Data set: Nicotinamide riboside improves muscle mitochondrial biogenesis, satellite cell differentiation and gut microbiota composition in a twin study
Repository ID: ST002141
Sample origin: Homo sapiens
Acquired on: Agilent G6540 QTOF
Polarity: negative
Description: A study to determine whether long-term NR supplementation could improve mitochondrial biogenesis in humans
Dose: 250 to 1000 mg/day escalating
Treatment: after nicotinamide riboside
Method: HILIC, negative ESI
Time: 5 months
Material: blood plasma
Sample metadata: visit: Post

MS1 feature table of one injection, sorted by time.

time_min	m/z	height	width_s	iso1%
5.93	379.000	8.5e2	6	-
5.94	396.997	1.2e3	17	-
5.94	332.998	1.1e3	15	-
5.94	555.004	1.0e3	12	-
5.94	679.003	9.7e2	13	-
5.94	570.997	8.7e2	4	-
5.94	761.004	8.5e2	21	-
5.95	473.000	1.3e3	31	-
5.95	259.001	1.1e3	6	-
5.95	582.999	1.0e3	6	-
5.95	442.994	9.6e2	39	-
5.95	432.998	9.2e2	9	-
5.95	228.992	8.9e2	7	-
5.95	719.009	8.8e2	20	-
5.95	318.986	8.6e2	6	-
5.95	360.996	8.4e2	7	-
5.96	619.003	1.0e3	24	-
5.96	788.998	9.0e2	18	-
5.97	464.996	9.2e2	9	-
5.97	763.008	8.3e2	6	-
5.98	434.992	8.8e2	6	-
5.98	414.999	8.1e2	7	-
5.99	586.999	1.1e3	33	-
6.01	354.989	9.1e2	7	-
6.02	394.981	8.6e2	13	-
6.02	384.995	8.2e2	12	-
6.03	565.001	9.3e2	14	-
6.03	455.001	8.7e2	8	-
6.03	414.995	8.3e2	21	-
6.04	456.994	1.0e3	42	-
6.04	598.996	9.5e2	9	-
6.05	492.994	8.8e2	40	-
6.05	230.990	8.6e2	8	-
6.05	272.997	8.6e2	26	-
6.05	319.000	8.3e2	6	-
6.05	469.001	8.2e2	6	-
6.06	376.989	1.1e3	7	-
6.06	399.001	1.0e3	7	-
6.06	498.997	9.2e2	12	-
6.06	613.003	8.3e2	15	-
6.06	537.001	8.1e2	13	-
6.07	423.000	9.5e2	9	-
6.07	420.996	9.4e2	24	-
6.07	550.991	9.4e2	12	-
6.07	549.007	8.3e2	4	-
6.08	400.994	9.4e2	10	-
6.08	450.996	9.1e2	20	-
6.09	647.005	8.3e2	12	-
6.11	567.002	8.6e2	7	-
6.12	532.993	8.3e2	7	-
6.12	746.997	8.1e2	10	-
6.13	540.989	8.5e2	7	-
6.13	488.992	8.1e2	12	-
6.13	230.987	8.1e2	7	-
6.13	338.998	8.0e2	7	-
6.14	745.003	9.2e2	26	-
6.14	360.994	8.5e2	5	-
6.15	392.988	9.0e2	7	-
6.16	356.991	9.6e2	6	-
6.16	540.997	8.8e2	19	-
6.17	605.002	8.2e2	18	-
6.18	454.994	8.8e2	7	-
6.18	709.000	8.2e2	31	-
6.19	372.996	8.6e2	6	-
6.20	544.994	1.1e3	7	-
6.20	494.997	8.9e2	17	-
6.21	582.999	9.8e2	15	-
6.21	608.996	8.5e2	9	-
6.22	456.997	1.2e3	5	-
6.22	119.036	8.5e2	10	-
6.23	428.998	9.4e2	25	-
6.23	344.985	8.4e2	7	-
6.24	574.997	9.4e2	6	-
6.24	426.989	9.1e2	13	-
6.24	775.010	8.0e2	4	-
6.25	408.992	1.3e3	46	-
6.25	388.997	1.1e3	9	-
6.25	367.003	1.0e3	7	-
6.25	505.001	1.0e3	18	-
6.26	127.051	1.2e3	2	-
6.26	394.987	1.1e3	15	-
6.26	402.998	1.0e3	25	-
6.26	220.987	1.0e3	10	-
6.26	315.041	1.0e3	5	-
6.26	466.997	9.7e2	20	-
6.26	281.036	9.6e2	4	-
6.26	511.005	9.5e2	6	-
6.26	468.992	9.4e2	14	-
6.26	518.997	9.3e2	6	-
6.26	476.994	8.9e2	4	-
6.26	516.995	8.6e2	17	-
6.26	550.998	8.5e2	20	-
6.26	432.992	8.4e2	12	-
6.27	381.101	1.2e3	3	-
6.27	480.998	9.7e2	7	-
6.27	259.001	9.4e2	2	-
6.27	482.996	9.3e2	30	-
6.27	444.988	9.0e2	18	-
6.27	545.000	9.0e2	9	-
6.27	633.008	8.9e2	11	-
